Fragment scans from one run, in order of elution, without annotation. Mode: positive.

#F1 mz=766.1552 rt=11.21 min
223.0631 12
285.0165 12
299.0606 12
355.0706 9
356.0626 10
357.0668 22
358.0732 18
361.0321 11
432.0880 9
766.1517 100

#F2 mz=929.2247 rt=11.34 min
149.0442 2
223.0652 4
225.0455 2
285.0106 3
299.0632 8
355.0696 16
356.0688 11
357.0709 5
359.0300 6
360.0334 4
361.0263 5
365.1042 2
371.0995 5
372.1027 6
373.0974 3
429.0899 6
430.0842 3
431.0871 5
445.1167 3
446.1223 3
447.1179 3
929.2254 100

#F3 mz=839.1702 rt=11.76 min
223.0633 6
225.0458 5
285.0109 5
286.0173 4
299.0640 8
355.0724 7
356.0724 7
357.0687 9
358.0692 7
359.0327 4
371.1054 4
779.2010 5
780.2234 5
781.2194 4
839.1735 100

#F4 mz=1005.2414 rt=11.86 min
365.1054 5
1003.2415 100
1005.2402 66

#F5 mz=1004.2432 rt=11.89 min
355.0673 3
356.0697 3
357.0742 2
358.0697 2
361.0275 2
373.1041 2
431.0824 2
1004.2439 100

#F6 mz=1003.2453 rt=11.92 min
299.0668 4
355.0682 5
356.0673 5
357.0674 4
371.0977 6
372.1052 3
429.0960 3
431.0903 4
1003.2433 100

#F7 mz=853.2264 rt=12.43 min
215.9969 5
285.0093 5
355.0633 5
357.0652 6
365.0968 5
853.2287 100

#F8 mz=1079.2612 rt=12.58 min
1077.1208 4
1077.2664 100
1079.2599 93

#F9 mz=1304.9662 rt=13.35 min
622.0239 9
683.9608 3
701.9606 100
702.9596 11
703.9586 46
711.9505 8
713.9592 4
1304.9653 11

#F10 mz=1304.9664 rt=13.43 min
622.0229 7
681.9481 4
701.9600 100
702.9631 8
703.9575 49
704.9567 6
711.9567 8
1304.9575 13

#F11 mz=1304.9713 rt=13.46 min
622.0225 12
701.9617 100
702.9683 7
703.9602 36
704.9645 5
711.9532 8
1304.9684 9

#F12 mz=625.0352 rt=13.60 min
393.9714 2
455.9868 2
475.9942 3
477.9888 4
540.0059 12
558.0163 4
622.0284 100
623.0312 18

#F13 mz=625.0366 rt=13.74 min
393.9710 2
455.9867 2
475.9942 3
477.9889 4
540.0062 11
558.0157 4
622.0287 100
623.0317 17

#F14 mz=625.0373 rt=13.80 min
393.9695 2
455.9884 2
475.9941 3
477.9896 4
540.0062 12
558.0169 4
622.0287 100
623.0314 18

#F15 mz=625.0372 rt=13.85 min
393.9706 3
455.9872 2
475.9943 2
477.9901 4
540.0058 12
558.0158 4
622.0288 100
623.0319 18

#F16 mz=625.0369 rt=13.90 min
393.9710 2
455.9862 2
475.9927 2
477.9897 5
540.0063 11
558.0163 4
622.0289 100
623.0321 16

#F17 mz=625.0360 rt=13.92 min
393.9706 3
475.9936 3
477.9902 5
540.0060 12
558.0172 4
622.0288 100
623.0317 18

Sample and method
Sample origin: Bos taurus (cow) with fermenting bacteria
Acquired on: maXis
Run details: method: C18 reverse phase, positive ESI, maXis Impact; extract: ethanol-water (19:1); brand: homemade (Horizon milk + Voskos yogurt); material: milk with yogurt culture
Project: Sytem wide MS class 2018 Food group 4 milk yogurt
